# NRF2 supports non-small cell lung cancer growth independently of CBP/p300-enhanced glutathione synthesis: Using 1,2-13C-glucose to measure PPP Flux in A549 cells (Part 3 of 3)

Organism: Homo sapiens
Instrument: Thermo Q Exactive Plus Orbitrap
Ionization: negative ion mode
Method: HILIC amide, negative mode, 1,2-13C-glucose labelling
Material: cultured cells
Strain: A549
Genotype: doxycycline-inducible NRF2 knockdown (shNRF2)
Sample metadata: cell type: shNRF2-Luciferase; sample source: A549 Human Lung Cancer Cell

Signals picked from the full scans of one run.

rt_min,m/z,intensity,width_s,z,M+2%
1.90,178.951,6.9e5,21,-,-
1.91,159.938,1.5e6,13,-,-
1.91,125.899,8.7e5,9,-,-
1.92,427.256,4.9e5,9,-,-
1.93,458.167,4.8e5,6,-,-
1.93,523.245,4.6e5,9,-,-
1.94,165.018,7.8e5,11,-,-
1.95,420.235,4.9e6,8,1,-
1.95,457.165,1.5e6,8,-,-
1.95,339.229,5.2e5,7,1,-
1.95,277.110,4.7e5,4,1,-
1.95,233.103,4.7e6,4,1,-
1.95,470.248,5.7e5,7,1,-
1.95,441.201,3.6e5,8,-,-
1.97,112.954,4.5e5,17,-,-
1.97,148.906,4.1e5,4,-,-
1.98,195.078,5.5e5,5,-,-
2.00,105.016,4.5e5,10,-,-
2.00,168.024,4.1e5,4,-,-
2.01,137.035,5.1e6,4,1,2
2.01,146.907,8.4e5,4,-,-
2.01,93.045,1.0e6,4,-,-
2.02,65.013,1.9e6,3,-,-
2.03,61.987,2.6e6,10,-,-
2.03,180.992,3.8e5,19,-,-
2.03,116.933,5.0e6,2,-,-
2.03,109.039,3.5e5,15,-,-
2.03,117.055,1.7e6,6,-,-
2.04,189.076,5.1e5,3,-,-
2.05,125.096,1.2e6,2,-,-
2.05,354.044,7.9e5,2,1,16
2.05,212.834,6.8e5,3,-,-
2.05,135.894,9.8e5,1,-,-
2.06,125.899,3.1e6,19,1,-
2.06,153.868,7.0e5,10,-,-
2.06,187.110,5.1e5,1,-,-
2.06,155.865,4.7e5,5,-,-
2.06,220.064,4.3e5,3,-,-
2.07,89.014,3.2e6,4,-,-
2.07,624.354,9.5e5,12,-,-
2.07,174.963,6.1e5,2,-,-
2.07,393.216,4.9e6,2,1,35
2.07,294.032,2.1e6,3,1,37
2.07,564.342,1.4e6,2,1,29
2.08,224.067,1.3e6,3,-,-
2.08,212.950,8.8e5,4,-,-
2.08,61.017,4.4e6,3,-,-
2.08,152.938,2.9e6,4,-,-
2.08,154.936,1.1e6,4,-,-
2.08,268.117,5.9e5,5,-,-
2.08,444.254,4.7e5,4,-,-
2.09,223.798,7.8e5,5,-,-
2.09,268.801,4.3e5,5,-,-
2.09,429.073,3.7e5,5,-,-
2.09,128.009,1.0e6,3,-,-
2.09,79.956,7.6e5,18,-,-
2.09,350.867,6.7e5,26,-,-
2.09,168.102,5.3e5,4,-,-
2.10,114.935,4.3e6,3,-,-
2.10,142.123,1.2e6,3,-,-
2.10,244.072,5.0e5,4,-,-
2.10,221.800,5.0e5,7,-,-
2.10,135.894,1.9e6,3,-,-
2.10,187.110,1.6e6,3,-,-
2.10,373.234,7.1e5,3,1,-
2.10,339.229,6.2e5,36,-,-
2.10,150.886,4.8e5,3,-,-
2.11,136.891,4.7e6,4,-,-
2.11,248.847,3.5e5,8,-,-
2.11,171.831,1.2e6,23,-,-
2.11,185.031,3.6e5,4,-,-
2.12,169.833,2.2e6,23,-,-
2.12,167.836,2.1e6,22,-,-
2.12,115.014,1.1e6,4,-,-
2.12,173.828,3.5e5,21,-,-
2.12,135.894,2.0e6,2,1,-
2.12,127.896,1.3e6,17,-,-
2.12,201.026,1.1e6,4,-,-
2.12,158.020,8.1e5,5,-,-
2.12,178.050,6.2e5,10,-,-
2.13,136.891,5.2e6,2,-,-
2.13,346.872,4.6e6,29,-,-
2.13,348.869,3.2e6,28,-,-
2.13,65.013,2.1e6,18,-,-
2.13,286.039,5.4e5,3,-,-
2.13,446.768,5.3e5,5,-,-
2.14,158.938,1.7e6,37,-,-
2.14,258.135,1.7e6,3,1,-
2.16,134.046,1.9e6,9,-,-
2.17,699.492,4.5e5,3,1,-
2.17,242.140,3.8e5,4,-,-
2.18,159.938,6.6e5,14,-,-
2.18,145.024,5.8e5,5,-,-
2.18,188.092,4.8e5,9,-,-
2.18,384.251,1.7e6,2,1,-
2.18,95.983,3.4e5,3,-,-
2.19,96.975,1.4e6,18,-,-
2.19,216.124,6.3e5,2,-,-
2.20,178.017,4.2e5,66,-,-
2.21,61.017,3.7e6,6,-,-
